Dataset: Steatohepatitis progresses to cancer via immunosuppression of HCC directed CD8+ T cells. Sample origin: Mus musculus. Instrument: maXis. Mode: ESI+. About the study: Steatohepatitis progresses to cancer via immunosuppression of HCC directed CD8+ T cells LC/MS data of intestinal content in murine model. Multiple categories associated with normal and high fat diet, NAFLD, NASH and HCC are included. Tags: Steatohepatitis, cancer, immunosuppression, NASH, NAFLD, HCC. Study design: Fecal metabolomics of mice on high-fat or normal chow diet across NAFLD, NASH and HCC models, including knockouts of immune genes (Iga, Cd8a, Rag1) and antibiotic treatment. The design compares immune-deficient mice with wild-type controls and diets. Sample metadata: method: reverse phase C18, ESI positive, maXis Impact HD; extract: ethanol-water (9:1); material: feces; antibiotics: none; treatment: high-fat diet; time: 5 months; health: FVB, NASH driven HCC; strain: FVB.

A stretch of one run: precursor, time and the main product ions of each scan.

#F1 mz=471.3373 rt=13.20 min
(104.9942, 182)
(133.0392, 36)
(190.8940, 50)
(216.9826, 83)
(315.3501, 95)
(411.3358, 33)
(412.3254, 52)
(468.2645, 54)
(468.4160, 47)
(468.5070, 80)
(469.1737, 109)
(469.3580, 40)
(471.3410, 999)

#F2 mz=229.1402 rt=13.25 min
(149.0700, 100)
(149.1062, 68)
(173.1230, 68)
(190.0936, 88)
(202.1361, 103)
(229.1388, 999)

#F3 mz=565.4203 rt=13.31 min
(173.0937, 275)
(258.1572, 144)
(264.2689, 480)
(265.2637, 136)
(282.2741, 293)
(283.2783, 116)
(284.2693, 112)
(300.2870, 126)
(301.2961, 118)
(309.3222, 110)
(310.3058, 341)
(311.3220, 96)
(330.2502, 251)
(544.5114, 480)
(545.5127, 413)
(562.4451, 106)
(563.4553, 100)
(565.4219, 999)

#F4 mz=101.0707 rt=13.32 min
(94.3158, 59)
(101.0702, 999)

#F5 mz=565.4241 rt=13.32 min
(173.0910, 328)
(252.2729, 165)
(258.1580, 319)
(264.2682, 460)
(265.2484, 141)
(265.2778, 141)
(282.2763, 515)
(309.3241, 146)
(310.3061, 289)
(311.3091, 199)
(330.2603, 260)
(405.3668, 119)
(526.5016, 129)
(544.4969, 245)
(545.5148, 280)
(562.4939, 129)
(563.4302, 163)
(565.4184, 999)

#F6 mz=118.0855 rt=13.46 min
(99.5140, 107)
(118.0845, 999)

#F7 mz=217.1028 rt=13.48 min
(116.9708, 94)
(135.0640, 90)
(157.1235, 101)
(175.1219, 86)
(176.9568, 75)
(217.1007, 999)

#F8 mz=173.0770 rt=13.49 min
(76.9470, 85)
(130.0595, 262)
(133.0700, 72)
(146.0948, 72)
(173.0765, 999)

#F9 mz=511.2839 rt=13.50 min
(85.1028, 110)
(95.0877, 84)
(97.0976, 78)
(113.1232, 117)
(123.1143, 81)
(142.9392, 999)
(176.0660, 68)
(181.1533, 78)
(225.2507, 78)
(254.2456, 71)
(332.0182, 114)
(342.9052, 75)
(355.1782, 75)
(438.2033, 78)
(508.2603, 114)
(509.3344, 126)
(509.4854, 78)
(511.2780, 246)

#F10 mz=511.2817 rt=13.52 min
(90.9777, 87)
(142.9379, 999)
(151.1494, 115)
(160.9458, 52)
(167.1176, 84)
(199.0264, 43)
(271.2981, 84)
(283.2783, 61)
(300.9283, 55)
(300.9766, 64)
(338.7116, 107)
(339.2917, 55)
(379.3412, 46)
(419.2881, 46)
(508.3929, 49)
(508.5297, 40)
(509.4992, 87)
(511.2834, 387)

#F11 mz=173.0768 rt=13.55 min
(128.0696, 78)
(130.0557, 200)
(173.0784, 999)

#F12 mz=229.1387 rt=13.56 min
(119.9746, 60)
(145.9531, 51)
(162.9978, 111)
(163.9625, 138)
(181.9863, 41)
(182.8857, 60)
(184.8874, 152)
(186.9804, 68)
(208.9136, 54)
(225.1285, 103)
(229.1399, 999)

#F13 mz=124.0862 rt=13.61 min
(83.0604, 15)
(124.0872, 999)

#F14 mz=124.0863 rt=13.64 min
(123.0510, 14)
(123.0697, 17)
(123.0902, 104)
(123.9612, 45)
(124.0375, 139)
(124.0859, 999)

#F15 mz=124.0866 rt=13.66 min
(84.0489, 28)
(124.0860, 999)

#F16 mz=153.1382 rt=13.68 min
(152.0820, 82)
(152.1090, 54)
(152.1428, 89)
(153.1131, 111)
(153.1373, 999)

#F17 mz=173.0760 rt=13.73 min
(130.0614, 167)
(135.9194, 160)
(173.0775, 999)

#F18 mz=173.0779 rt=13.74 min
(130.0553, 138)
(133.9302, 84)
(160.8940, 178)
(173.0760, 999)

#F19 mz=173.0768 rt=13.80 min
(130.9145, 76)
(173.0774, 999)

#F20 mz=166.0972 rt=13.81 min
(80.9498, 60)
(107.0590, 91)
(120.0824, 50)
(124.0854, 119)
(125.0645, 97)
(125.0861, 141)
(126.0567, 53)
(126.1045, 82)
(151.0106, 75)
(166.0945, 999)

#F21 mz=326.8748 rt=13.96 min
(90.9766, 999)
(158.9638, 637)
(204.0585, 87)
(242.8483, 74)
(243.8907, 70)
(248.8911, 74)
(261.8953, 164)
(263.8909, 168)
(264.8825, 97)
(267.1205, 107)
(279.9037, 67)
(281.8925, 67)
(284.9077, 77)
(285.1989, 70)
(286.9047, 84)
(311.2208, 84)
(325.1409, 141)
(325.2073, 70)

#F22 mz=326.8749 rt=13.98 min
(80.9472, 62)
(90.9774, 999)
(116.9715, 72)
(158.9636, 313)
(190.8959, 64)
(201.8877, 54)
(215.8889, 92)
(220.8531, 113)
(233.9888, 82)
(236.2258, 64)
(243.8841, 177)
(260.9308, 64)
(263.8826, 74)
(279.8767, 72)
(280.8936, 80)
(324.2473, 54)
(325.1561, 95)
(325.2162, 87)

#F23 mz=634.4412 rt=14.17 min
(90.9812, 31)
(97.0617, 39)
(160.0502, 34)
(226.9465, 73)
(298.9651, 29)
(311.1913, 38)
(313.0439, 31)
(348.8471, 32)
(379.1854, 85)
(447.3849, 32)
(474.8747, 36)
(516.1294, 29)
(563.4430, 83)
(566.4862, 55)
(631.4651, 73)
(632.4221, 42)
(632.5656, 51)
(634.4420, 999)

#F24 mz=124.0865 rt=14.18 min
(83.0630, 15)
(124.0864, 999)

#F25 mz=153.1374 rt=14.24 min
(111.0603, 79)
(153.1380, 999)

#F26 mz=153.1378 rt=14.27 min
(134.0839, 64)
(153.1373, 999)

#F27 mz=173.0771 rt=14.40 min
(130.0628, 63)
(131.9272, 53)
(133.9297, 56)
(173.0780, 999)

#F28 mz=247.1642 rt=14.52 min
(80.9488, 226)
(119.9767, 62)
(122.0963, 113)
(124.0601, 91)
(124.0856, 999)
(125.0882, 124)
(135.9698, 150)
(163.9615, 77)
(189.1077, 77)
(247.1615, 601)

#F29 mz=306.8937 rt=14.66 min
(80.9496, 45)
(90.9776, 999)
(118.9725, 62)
(158.9635, 224)
(172.0293, 91)
(185.0955, 65)
(188.9912, 108)
(196.8745, 82)
(212.2379, 57)
(220.1080, 82)
(238.9099, 153)
(240.8733, 96)
(240.9035, 57)
(256.9085, 122)
(260.8766, 54)
(267.0789, 54)
(290.8867, 113)
(305.3016, 382)

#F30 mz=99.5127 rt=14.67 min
(79.0027, 64)
(79.9959, 75)
(87.0055, 105)
(88.0049, 159)
(89.0024, 77)
(97.0112, 999)
(98.0071, 287)

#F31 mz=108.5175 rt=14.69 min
(78.9988, 58)
(87.0061, 375)
(88.0057, 262)
(89.0077, 137)
(93.9537, 83)
(96.0113, 229)
(97.0093, 258)
(98.0129, 999)
(98.9355, 87)
(98.9507, 79)
(106.0145, 441)
(107.0151, 171)

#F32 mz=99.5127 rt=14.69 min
(74.9375, 44)
(79.0005, 70)
(85.9648, 42)
(88.0049, 408)
(88.1075, 54)
(97.0095, 999)
(98.0062, 177)

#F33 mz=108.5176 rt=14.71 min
(83.9981, 75)
(87.0049, 531)
(88.0049, 300)
(89.0098, 102)
(89.9098, 93)
(94.0153, 114)
(95.0113, 111)
(96.0104, 387)
(97.0113, 120)
(98.0148, 999)
(98.9010, 57)
(99.9447, 132)
(101.0096, 84)
(105.0153, 90)
(106.0140, 195)
(107.0173, 75)

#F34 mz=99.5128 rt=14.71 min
(78.9981, 131)
(87.0034, 49)
(88.0055, 387)
(97.0101, 999)
(98.0092, 183)

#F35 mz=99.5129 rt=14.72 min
(77.9989, 58)
(79.0439, 54)
(87.0042, 752)
(88.0055, 470)
(89.0034, 58)
(96.0106, 957)
(97.0100, 999)
(98.0077, 223)

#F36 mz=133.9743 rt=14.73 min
(74.9405, 80)
(76.9343, 57)
(86.0965, 76)
(87.0968, 115)
(90.9488, 73)
(92.9008, 70)
(92.9375, 118)
(92.9526, 99)
(110.0209, 140)
(113.9488, 76)
(115.9644, 999)
(116.9686, 99)
(117.9577, 108)
(118.0678, 83)
(122.9665, 60)
(123.9630, 162)
(127.9480, 60)
(133.9745, 840)

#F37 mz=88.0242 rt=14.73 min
(77.0024, 152)
(78.0009, 999)
(86.0079, 836)

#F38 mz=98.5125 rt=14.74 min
(78.0011, 174)
(82.9971, 50)
(86.0082, 58)
(87.0053, 999)
(88.0048, 73)
(90.9480, 58)
(95.0114, 54)
(96.0101, 783)
(97.0081, 102)

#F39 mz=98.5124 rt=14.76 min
(77.9999, 136)
(86.0069, 100)
(87.0051, 959)
(90.9481, 90)
(95.0114, 63)
(96.0100, 999)
(97.0098, 110)

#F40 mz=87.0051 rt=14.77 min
(77.0028, 223)
(84.0142, 123)
(84.0842, 52)
(87.0048, 999)

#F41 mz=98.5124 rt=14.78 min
(78.0013, 86)
(86.0063, 84)
(87.0050, 999)
(90.9483, 67)
(95.0124, 101)
(96.0098, 995)
(97.0101, 110)

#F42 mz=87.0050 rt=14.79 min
(82.9948, 95)
(87.0053, 999)

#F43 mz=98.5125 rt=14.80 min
(78.0012, 74)
(86.0062, 79)
(87.0047, 908)
(88.0053, 52)
(95.0124, 112)
(96.0099, 999)
(97.0097, 68)

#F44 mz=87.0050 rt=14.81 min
(77.0034, 999)
(82.9806, 234)
(82.9977, 234)
(85.0098, 210)
(87.0047, 685)

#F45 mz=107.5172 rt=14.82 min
(77.0015, 98)
(86.0071, 999)
(87.0057, 577)
(88.9527, 76)
(90.9475, 72)
(93.0172, 85)
(95.0124, 798)
(95.9492, 54)
(96.0106, 602)
(97.8673, 57)
(98.0162, 76)
(104.0167, 132)

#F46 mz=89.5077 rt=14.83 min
(78.0000, 111)
(86.0073, 78)
(87.0050, 999)

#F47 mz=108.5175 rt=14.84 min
(77.9998, 65)
(86.0077, 85)
(87.0050, 999)
(95.0132, 49)
(96.0097, 508)
(105.0149, 76)

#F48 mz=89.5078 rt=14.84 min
(78.0003, 65)
(86.0073, 90)
(87.0049, 999)

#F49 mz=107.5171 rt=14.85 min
(77.0018, 82)
(78.0013, 113)
(86.0070, 999)
(86.0274, 79)
(87.0049, 287)
(88.9566, 92)
(89.9639, 44)
(91.9007, 58)
(93.0202, 267)
(95.0126, 452)
(96.0093, 113)
(97.0108, 89)
(97.9538, 144)
(98.0158, 164)
(104.0175, 192)

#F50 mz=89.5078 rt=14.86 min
(78.0004, 84)
(86.0075, 84)
(87.0049, 999)

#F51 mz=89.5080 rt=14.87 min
(77.9996, 72)
(86.0070, 97)
(87.0051, 999)

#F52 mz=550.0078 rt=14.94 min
(115.9599, 176)
(133.9697, 107)
(166.9400, 42)
(175.9886, 40)
(247.9317, 47)
(320.9230, 52)
(321.9307, 62)
(471.4927, 46)
(500.1570, 47)
(525.9995, 69)
(526.9182, 48)
(526.9924, 999)
(527.4938, 134)
(537.0043, 98)
(538.5008, 80)

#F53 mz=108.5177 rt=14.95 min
(78.0005, 149)
(86.0079, 127)
(87.0049, 999)
(90.9481, 128)
(95.0114, 48)
(96.0105, 597)
(97.0105, 92)
(99.9487, 299)
(105.0154, 53)
(106.0148, 56)

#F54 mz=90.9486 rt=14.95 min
(77.9998, 61)
(87.0056, 999)
(89.0046, 56)
(90.9481, 219)

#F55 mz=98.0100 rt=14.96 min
(78.0006, 90)
(87.0053, 999)
(90.9483, 95)
(96.0101, 527)

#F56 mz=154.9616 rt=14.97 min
(82.9345, 146)
(84.9596, 272)
(86.0624, 125)
(90.9464, 355)
(97.9905, 134)
(99.9389, 134)
(100.9432, 289)
(111.9850, 263)
(113.9641, 230)
(118.9689, 134)
(119.9596, 109)
(125.0580, 105)
(127.9750, 117)
(131.9529, 167)
(132.9589, 510)
(143.9907, 113)
(148.9725, 309)
(150.9676, 999)

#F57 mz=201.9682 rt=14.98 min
(90.9489, 414)
(113.9623, 257)
(114.9706, 999)
(115.9771, 190)
(117.9350, 178)
(118.9427, 555)
(128.9503, 340)
(133.9900, 291)
(135.9449, 273)
(136.9511, 257)
(146.9577, 446)
(158.9613, 359)
(159.9411, 185)
(159.9664, 393)
(176.9698, 703)
(177.9562, 462)
(177.9767, 213)
(195.9634, 490)

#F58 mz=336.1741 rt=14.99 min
(85.9669, 577)
(90.9475, 999)
(145.9964, 799)
(155.0235, 821)
(222.8596, 910)
(224.8536, 622)
(227.0483, 888)
(236.0275, 866)
(239.9285, 733)
(252.0813, 866)
(256.0783, 955)
(256.8532, 622)
(270.0958, 710)
(283.1021, 777)
(300.2636, 600)
(301.9370, 622)
(316.0591, 710)
(327.8293, 644)
